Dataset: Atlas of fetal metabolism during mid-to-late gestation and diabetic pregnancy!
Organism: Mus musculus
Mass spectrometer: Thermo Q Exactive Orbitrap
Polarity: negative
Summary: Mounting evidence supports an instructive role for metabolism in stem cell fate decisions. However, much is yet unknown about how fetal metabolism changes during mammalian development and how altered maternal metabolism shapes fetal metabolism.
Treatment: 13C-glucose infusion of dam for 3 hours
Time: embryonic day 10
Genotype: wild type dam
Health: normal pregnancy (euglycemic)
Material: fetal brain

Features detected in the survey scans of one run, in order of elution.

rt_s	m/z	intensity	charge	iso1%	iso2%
526	139.9868	5.1e4	-	-	-
526	254.6962	3.1e4	-	-	-
526	78.9647	3.0e4	-	-	-
526	100.0103	1.9e4	-	-	-
529	144.9930	1.3e5	-	-	-
529	308.0032	1.3e5	-	-	-
529	523.9955	1.3e5	-	-	-
529	145.0182	7.2e4	-	-	-
529	140.0257	7.0e4	-	-	-
529	274.1394	6.7e4	-	-	-
529	347.0378	5.2e4	-	-	-
529	78.9486	5.0e4	-	-	-
529	622.0651	2.7e4	-	-	-
533	96.9422	3.3e5	-	-	-
533	727.8691	2.5e5	-	-	-
533	96.9541	2.2e5	-	-	-
533	96.9926	1.9e5	-	-	-
533	194.8725	1.6e5	-	-	-
533	244.9963	9.0e4	-	-	-
533	386.9711	8.5e4	-	-	-
533	364.0635	4.8e4	-	-	-
533	182.8964	3.1e4	-	-	-
533	139.0052	2.9e4	-	-	-
536	333.0573	3.2e5	1	8	-
536	96.9728	2.3e5	-	-	-
536	292.9792	2.2e5	-	-	-
536	194.9077	1.9e5	-	-	-
536	176.9610	1.8e5	-	-	-
536	196.8929	1.7e5	-	-	-
536	194.9594	1.6e5	-	-	-
536	194.9948	1.5e5	-	-	-
536	229.0101	1.2e5	-	-	-
536	404.0508	1.1e5	-	-	-
536	280.0336	1.1e5	-	-	-
536	138.0178	1.1e5	-	-	-
536	825.8460	1.0e5	-	-	-
536	136.9602	8.9e4	-	-	-
536	804.3239	7.3e4	-	-	-
536	420.0190	7.1e4	-	-	-
536	326.9867	6.8e4	-	-	-
536	132.9444	6.2e4	-	-	-
536	137.9387	6.1e4	-	-	-
536	216.9141	4.8e4	-	-	-
536	300.8485	4.4e4	-	-	-
536	806.7485	4.2e4	-	-	-
539	140.9155	2.6e5	-	-	-
539	118.9497	2.3e5	-	-	-
539	84.0074	2.1e5	-	-	-
539	322.0427	1.7e5	-	-	-
539	135.9432	1.3e5	-	-	-
539	182.0078	1.2e5	-	-	-
539	220.8822	1.2e5	-	-	-
539	78.9498	1.1e5	-	-	-
539	238.8925	1.1e5	-	-	-
539	198.9160	1.0e5	-	-	-
539	840.3053	8.2e4	-	-	-
539	252.0376	8.2e4	-	-	-
539	73.2305	8.2e4	-	-	-
539	79.9645	7.0e4	-	-	-
539	406.0317	6.9e4	-	-	-
539	489.9904	6.7e4	-	-	-
539	791.3156	6.6e4	-	-	-
539	80.9615	6.3e4	-	-	-
539	167.0002	6.2e4	-	-	-
539	889.2921	5.1e4	-	-	-
539	318.8587	5.0e4	-	-	-
539	180.9501	4.7e4	-	-	-
539	232.8918	4.1e4	-	-	-
539	314.8908	3.5e4	-	-	-
539	495.8632	3.5e4	-	-	-
539	588.8546	3.3e4	-	-	-
539	475.9863	3.2e4	-	-	-
539	78.9759	2.6e4	-	-	-
542	96.9721	2.5e5	-	-	-
542	308.0556	2.4e5	-	-	-
542	684.8272	2.2e5	-	-	-
542	194.9567	1.9e5	-	-	-
542	782.8034	1.4e5	-	-	-
542	194.9620	1.1e5	-	-	-
542	122.9050	1.1e5	-	-	-
542	398.8835	9.5e4	-	-	-
542	292.9438	7.9e4	-	-	-
542	880.7799	7.7e4	-	-	-
542	152.9252	7.3e4	-	-	-
542	136.9477	6.8e4	-	-	-
542	177.0021	4.7e4	-	-	-
542	203.0654	4.7e4	-	-	-
542	232.9008	3.2e4	-	-	-
542	336.8689	3.1e4	-	-	-
542	281.2469	3.0e4	-	-	-
542	224.0812	2.9e4	-	-	-
546	96.9812	2.6e5	-	-	-
546	96.9612	2.1e5	-	-	-
546	496.8599	1.5e5	-	-	-
546	543.0265	1.4e5	-	-	-
546	161.0437	1.3e5	-	-	-
546	194.9657	1.2e5	-	-	-
546	194.9278	1.1e5	-	-	-
546	292.9713	1.1e5	-	-	-
546	182.9951	1.1e5	-	-	-
546	133.9981	8.1e4	-	-	-
546	222.0602	7.6e4	-	-	-
546	738.9793	6.2e4	-	-	-
546	490.8781	5.9e4	-	-	-
546	902.7589	5.2e4	-	-	-
546	641.0025	4.6e4	-	-	-
546	292.8889	4.2e4	-	-	-
546	328.9661	3.7e4	-	-	-
546	742.3282	3.3e4	-	-	-
546	293.0541	3.0e4	-	-	-
546	904.7261	2.8e4	-	-	-
546	125.0225	2.8e4	-	-	-
546	298.8559	2.7e4	-	-	-
546	316.8665	2.5e4	-	-	-
549	275.0202	3.1e5	-	-	-
549	133.0178	2.8e5	-	-	-
549	71.0122	2.4e5	-	-	-
549	133.0170	2.2e5	-	-	-
549	96.9739	2.1e5	-	-	-
549	194.9125	1.9e5	-	-	-
549	133.0231	1.8e5	-	-	-
549	133.0532	1.7e5	-	-	-
549	133.0017	1.5e5	-	-	-
549	132.9993	1.1e5	-	-	-
549	133.0199	1.1e5	-	-	-
549	276.0231	1.1e5	-	-	-
549	132.9913	1.1e5	-	-	-
549	194.9249	8.9e4	-	-	-
549	194.9194	8.8e4	-	-	-
549	105.0175	8.2e4	-	-	-
549	804.7836	5.7e4	-	-	-
549	72.9913	5.3e4	-	-	-
549	265.0412	5.0e4	-	-	-
549	72.0155	4.8e4	-	-	-
549	179.0805	4.7e4	-	-	-
549	454.9735	4.6e4	-	-	-
549	254.2474	3.3e4	-	-	-
549	93.0328	3.1e4	-	-	-
549	89.0410	2.5e4	-	-	-
549	220.1453	1.9e4	-	-	-
552	510.8569	3.2e5	-	-	-
552	608.8332	1.8e5	-	-	-
552	356.9973	1.6e5	1	31	24
552	238.9754	1.0e5	-	-	-
552	706.8096	1.0e5	-	-	-
552	133.9999	8.9e4	-	-	-
552	412.8673	6.3e4	-	-	-
552	262.0310	6.1e4	-	-	-
552	176.9099	4.9e4	-	-	-
552	115.0153	4.0e4	-	-	-
552	836.9555	3.2e4	-	-	-
552	278.2472	2.7e4	-	-	-
552	360.0073	2.3e4	-	-	-
552	502.0274	2.1e4	-	-	-
552	169.1214	1.8e4	-	-	-
552	158.0804	1.8e4	-	-	-
556	480.9789	2.8e5	1	27	-
556	269.9762	2.7e5	-	-	-
556	189.0499	1.8e5	-	-	-
556	200.9844	1.4e5	-	-	-
556	601.9840	6.8e4	-	-	-
556	132.9719	6.4e4	-	-	-
556	367.9522	6.1e4	-	-	-
556	374.9452	5.1e4	-	-	-
556	292.0414	5.0e4	-	-	-
556	624.7984	4.8e4	-	-	-
556	632.7777	4.7e4	-	-	-
556	428.8545	4.7e4	-	-	-
556	276.9688	4.5e4	-	-	-
556	730.7544	4.2e4	-	-	-
556	293.0447	3.5e4	-	-	-
556	137.9799	2.6e4	-	-	-
559	289.0314	2.5e5	1	29	22
559	334.8776	2.3e5	-	-	-
559	349.0197	2.0e5	1	29	-
559	338.9867	1.3e5	-	-	-
559	387.0077	1.1e5	-	-	-
559	303.0103	8.3e4	-	-	-
559	504.0081	8.3e4	-	-	-
559	319.0415	8.1e4	1	26	-
559	432.8536	7.6e4	-	-	-
559	534.8012	7.4e4	-	-	-
559	502.9484	6.7e4	-	-	-
559	198.0027	5.5e4	-	-	-
559	206.9783	5.2e4	-	-	-
559	410.9518	5.1e4	-	-	-
559	112.9592	5.0e4	-	-	-
559	630.8150	4.8e4	-	-	-
559	236.9010	4.7e4	-	-	-
559	250.9705	4.2e4	-	-	-
559	417.0180	3.9e4	-	-	-
559	728.7906	3.5e4	-	-	-
559	330.8775	3.3e4	-	-	-
559	526.8250	2.4e4	-	-	-
559	94.9901	2.2e4	-	-	-
562	402.9660	2.3e5	-	-	-
562	289.1138	2.2e5	1	21	-
562	380.0205	1.5e5	-	-	-
562	190.9498	1.4e5	-	-	-
562	312.9756	7.6e4	-	-	-
